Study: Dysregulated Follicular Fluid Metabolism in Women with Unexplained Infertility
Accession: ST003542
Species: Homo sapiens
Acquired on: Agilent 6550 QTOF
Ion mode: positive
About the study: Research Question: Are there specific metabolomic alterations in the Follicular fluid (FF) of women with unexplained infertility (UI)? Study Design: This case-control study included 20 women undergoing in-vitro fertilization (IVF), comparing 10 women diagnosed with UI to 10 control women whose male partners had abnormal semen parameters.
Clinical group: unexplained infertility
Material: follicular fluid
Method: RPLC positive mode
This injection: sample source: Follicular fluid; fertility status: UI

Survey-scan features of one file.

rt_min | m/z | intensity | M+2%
21.60 | 312.7520 | 2.6e2 | -
21.65 | 136.0386 | 7.6e2 | -
21.65 | 197.0755 | 4.6e2 | -
21.65 | 219.0956 | 4.5e2 | -
21.66 | 120.0486 | 1.1e3 | -
21.66 | 188.0636 | 5.3e2 | -
21.66 | 148.0928 | 4.5e2 | -
21.66 | 134.0682 | 4.4e2 | -
21.66 | 205.0822 | 3.1e2 | -
21.70 | 237.0617 | 6.2e2 | -
21.70 | 178.9920 | 5.0e2 | -
21.70 | 219.0177 | 4.0e2 | -
21.70 | 198.1189 | 2.9e2 | -
21.74 | 186.9966 | 7.4e2 | -
21.74 | 241.0457 | 4.9e2 | -
21.74 | 622.0213 | 4.0e2 | -
21.74 | 249.9776 | 3.8e2 | -
21.74 | 204.8846 | 3.8e2 | -
21.74 | 293.2056 | 3.4e2 | -
21.74 | 352.9540 | 2.9e2 | -
21.74 | 241.2121 | 2.9e2 | -
21.76 | 165.0539 | 1.0e3 | -
21.76 | 135.0105 | 5.5e2 | -
21.76 | 284.9295 | 4.7e2 | -
21.76 | 292.9433 | 4.1e2 | -
21.76 | 282.0787 | 3.3e2 | -
21.81 | 153.0627 | 7.7e2 | -
21.81 | 201.0993 | 7.5e2 | -
21.81 | 190.0668 | 5.8e2 | -
21.81 | 206.0985 | 5.0e2 | -
21.81 | 164.0493 | 4.7e2 | -
21.81 | 360.8646 | 4.5e2 | -
21.81 | 117.9525 | 4.4e2 | -
21.81 | 225.1073 | 3.9e2 | -
21.81 | 131.0494 | 3.7e2 | -
21.81 | 357.0559 | 3.3e2 | -
21.81 | 542.5848 | 3.1e2 | -
21.86 | 144.9795 | 6.9e2 | -
21.86 | 257.2630 | 3.6e2 | -
21.86 | 109.0258 | 3.3e2 | -
21.87 | 157.0498 | 7.6e2 | -
21.87 | 170.0470 | 6.2e2 | -
21.87 | 235.0912 | 4.8e2 | -
21.91 | 160.0004 | 5.2e2 | -
21.91 | 299.0991 | 4.7e2 | -
21.91 | 133.0605 | 4.6e2 | -
21.91 | 297.2398 | 4.5e2 | -
21.91 | 158.1153 | 3.6e2 | -
21.95 | 231.0499 | 6.6e2 | -
21.95 | 200.9967 | 6.5e2 | -
21.95 | 156.0991 | 4.3e2 | -
21.95 | 320.8956 | 3.4e2 | -
22.00 | 189.0175 | 1.2e3 | -
22.00 | 275.9764 | 4.4e2 | -
22.00 | 236.0666 | 3.9e2 | -
22.00 | 188.0866 | 3.7e2 | -
22.05 | 114.0620 | 8.6e2 | -
22.05 | 250.9810 | 5.4e2 | -
22.05 | 190.9876 | 4.6e2 | -
22.05 | 128.1048 | 4.3e2 | -
22.05 | 148.0693 | 4.0e2 | -
22.05 | 282.0791 | 3.2e2 | -
22.07 | 195.0974 | 5.1e2 | -
22.07 | 223.1278 | 4.3e2 | -
22.07 | 420.6531 | 4.2e2 | -
22.07 | 340.3512 | 4.0e2 | -
22.07 | 250.0550 | 4.0e2 | -
22.07 | 478.6112 | 3.7e2 | -
22.07 | 540.5879 | 3.2e2 | -
22.11 | 165.0584 | 7.6e2 | -
22.11 | 194.0075 | 6.0e2 | -
22.11 | 219.0953 | 5.7e2 | -
22.11 | 204.0590 | 5.3e2 | -
22.11 | 227.0732 | 4.8e2 | -
22.11 | 208.9823 | 4.1e2 | -
22.11 | 301.9625 | 4.0e2 | -
22.11 | 362.6952 | 4.0e2 | -
22.11 | 136.9287 | 3.7e2 | -
22.15 | 201.0709 | 1.0e3 | -
22.15 | 239.0278 | 8.8e2 | -
22.15 | 146.0883 | 5.6e2 | -
22.15 | 199.0461 | 5.6e2 | -
22.15 | 234.0721 | 4.9e2 | -
22.15 | 328.9540 | 4.7e2 | -
22.15 | 170.9914 | 4.6e2 | -
22.15 | 286.9301 | 4.5e2 | -
22.15 | 225.0609 | 3.7e2 | -
22.15 | 150.9837 | 3.6e2 | -
22.15 | 245.9178 | 3.5e2 | -
22.15 | 155.0811 | 3.3e2 | -
22.15 | 129.9694 | 3.2e2 | -
22.23 | 120.0471 | 9.0e2 | -
22.23 | 219.1125 | 6.0e2 | -
22.23 | 165.0159 | 5.1e2 | -
22.23 | 281.0877 | 4.7e2 | -
22.23 | 194.8559 | 4.5e2 | -
22.23 | 198.1190 | 3.7e2 | -
22.23 | 248.9788 | 3.5e2 | -
22.25 | 129.5513 | 6.4e2 | -
22.25 | 101.0280 | 5.3e2 | -
22.25 | 150.0878 | 4.3e2 | -
22.25 | 300.8276 | 4.0e2 | -
22.25 | 194.8378 | 3.9e2 | -
22.25 | 198.0442 | 3.4e2 | -
22.25 | 258.9641 | 3.3e2 | -
22.25 | 221.1498 | 3.2e2 | -
22.26 | 121.0988 | 7.0e2 | -
22.26 | 163.0704 | 6.9e2 | -
22.26 | 258.9250 | 4.8e2 | -
22.26 | 211.0892 | 4.8e2 | -
22.26 | 268.0993 | 4.8e2 | -
22.28 | 134.0580 | 6.0e2 | -
22.28 | 171.0563 | 5.7e2 | -
22.28 | 120.0293 | 4.6e2 | -
22.28 | 103.0527 | 4.5e2 | -
22.28 | 185.9938 | 4.2e2 | -
22.28 | 182.0757 | 4.1e2 | -
22.28 | 178.1043 | 4.0e2 | -
22.28 | 154.1290 | 3.6e2 | -
22.28 | 146.9766 | 3.0e2 | -
22.28 | 235.1276 | 2.4e2 | -
22.33 | 172.0141 | 1.8e3 | -
22.33 | 131.9856 | 4.6e2 | -
22.33 | 117.9915 | 4.4e2 | -
22.33 | 234.0345 | 4.2e2 | -
22.33 | 334.0175 | 4.0e2 | -
22.33 | 102.9463 | 3.2e2 | -
22.40 | 199.0852 | 8.2e2 | -
22.40 | 215.0167 | 3.6e2 | -
22.40 | 292.9444 | 3.6e2 | -
22.42 | 167.0675 | 7.3e2 | -
22.42 | 117.9525 | 4.9e2 | -
22.42 | 131.1600 | 4.3e2 | -
22.42 | 101.0174 | 4.2e2 | -
22.42 | 136.9924 | 3.8e2 | -
22.42 | 108.5415 | 3.7e2 | -
22.45 | 141.0369 | 8.7e2 | -
22.45 | 201.0985 | 6.3e2 | -
22.45 | 159.0651 | 5.8e2 | -
22.45 | 225.1802 | 4.8e2 | -
22.45 | 190.0450 | 4.4e2 | -
22.45 | 213.0741 | 3.9e2 | -
22.45 | 207.1337 | 3.8e2 | -
22.45 | 218.0540 | 3.4e2 | -
22.45 | 326.9581 | 3.4e2 | -
22.45 | 269.0599 | 3.1e2 | -
22.47 | 153.0656 | 1.0e3 | -
22.47 | 201.0021 | 6.4e2 | -
22.47 | 140.9870 | 5.0e2 | -
22.47 | 142.0839 | 4.1e2 | -
22.47 | 196.0676 | 4.0e2 | -
22.47 | 165.1244 | 3.9e2 | -
22.47 | 299.1004 | 3.8e2 | -
22.47 | 149.9432 | 3.7e2 | -
22.47 | 328.9533 | 3.7e2 | -
22.47 | 132.0628 | 3.7e2 | -
22.52 | 161.0536 | 1.0e3 | -
22.52 | 275.0048 | 5.5e2 | -
22.52 | 160.0930 | 4.6e2 | -
22.52 | 122.0952 | 4.2e2 | -
22.52 | 186.0185 | 4.0e2 | -
22.52 | 300.8275 | 3.9e2 | -
22.59 | 188.0632 | 6.2e2 | -
22.59 | 198.0411 | 5.4e2 | -
22.59 | 214.0116 | 4.4e2 | -
22.59 | 212.0670 | 4.1e2 | -
22.59 | 536.5679 | 3.2e2 | -
22.59 | 145.9973 | 3.1e2 | -
22.59 | 542.5861 | 2.6e2 | -
22.61 | 128.1413 | 4.1e2 | -
22.62 | 167.0097 | 5.1e2 | -
22.62 | 205.0358 | 4.3e2 | -
22.62 | 270.9132 | 3.2e2 | -
22.64 | 189.0291 | 1.1e3 | -
22.64 | 172.1667 | 4.7e2 | -
22.64 | 148.0663 | 4.7e2 | -
22.64 | 510.8325 | 4.5e2 | -
22.64 | 106.0842 | 4.4e2 | -
22.64 | 225.1070 | 3.7e2 | -
22.66 | 215.0553 | 9.0e2 | -
22.66 | 156.5758 | 4.1e2 | -
22.72 | 165.0518 | 7.2e2 | -
22.72 | 208.9820 | 4.2e2 | -
22.72 | 242.8689 | 4.0e2 | -
22.79 | 163.1092 | 4.4e2 | -
22.85 | 211.1294 | 3.7e2 | -
